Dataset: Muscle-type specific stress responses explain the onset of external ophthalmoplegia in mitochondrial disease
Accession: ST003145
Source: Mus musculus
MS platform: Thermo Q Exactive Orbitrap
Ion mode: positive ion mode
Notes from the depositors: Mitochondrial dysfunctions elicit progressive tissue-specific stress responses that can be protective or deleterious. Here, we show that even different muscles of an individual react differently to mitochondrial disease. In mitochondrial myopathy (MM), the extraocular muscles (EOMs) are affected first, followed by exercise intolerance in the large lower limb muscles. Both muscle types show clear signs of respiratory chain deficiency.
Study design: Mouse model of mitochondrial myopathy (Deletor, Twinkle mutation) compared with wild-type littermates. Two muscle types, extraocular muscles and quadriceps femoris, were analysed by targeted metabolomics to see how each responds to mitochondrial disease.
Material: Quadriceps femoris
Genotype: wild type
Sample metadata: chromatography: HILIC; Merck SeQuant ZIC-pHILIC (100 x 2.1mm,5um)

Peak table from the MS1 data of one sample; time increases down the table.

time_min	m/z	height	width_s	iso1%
10.83	116.071	9.0e5	10	-
10.83	348.071	4.8e5	30	-
10.83	306.059	3.3e5	8	-
10.83	141.066	2.9e5	9	-
10.83	309.227	2.7e5	19	-
10.83	166.086	2.7e5	31	-
10.83	453.138	2.5e5	14	-
10.83	85.028	2.5e5	5	-
10.83	140.011	2.3e5	9	-
10.83	115.123	2.1e5	20	-
10.83	84.064	1.9e5	29	-
10.83	190.048	1.8e5	6	-
10.83	278.125	1.5e5	16	-
10.83	218.139	1.3e5	12	-
10.83	210.977	1.2e5	7	-
10.83	102.066	1.1e5	19	-
10.85	177.101	1.7e6	9	-
10.85	70.065	1.5e6	6	-
10.85	113.071	1.1e6	10	-
10.85	115.087	4.8e5	10	-
10.85	139.123	4.5e5	45	-
10.85	200.103	3.1e5	10	-
10.85	158.093	3.0e5	9	-
10.85	268.982	2.8e5	10	-
10.85	86.060	2.7e5	8	-
10.85	130.098	2.2e5	10	-
10.85	371.316	1.8e5	12	-
10.85	114.055	1.5e5	14	-
10.85	518.219	1.5e5	10	-
10.85	279.159	1.3e5	20	-
10.85	196.081	1.2e5	23	-
10.87	284.053	7.3e5	10	-
10.87	302.064	5.4e5	13	-
10.87	97.028	3.6e5	7	-
10.87	160.074	3.4e5	9	-
10.87	214.099	2.8e5	43	-
10.87	400.075	1.5e5	7	-
10.87	515.137	1.2e5	5	-
10.89	231.027	1.2e6	10	7
10.89	342.140	8.5e5	18	-
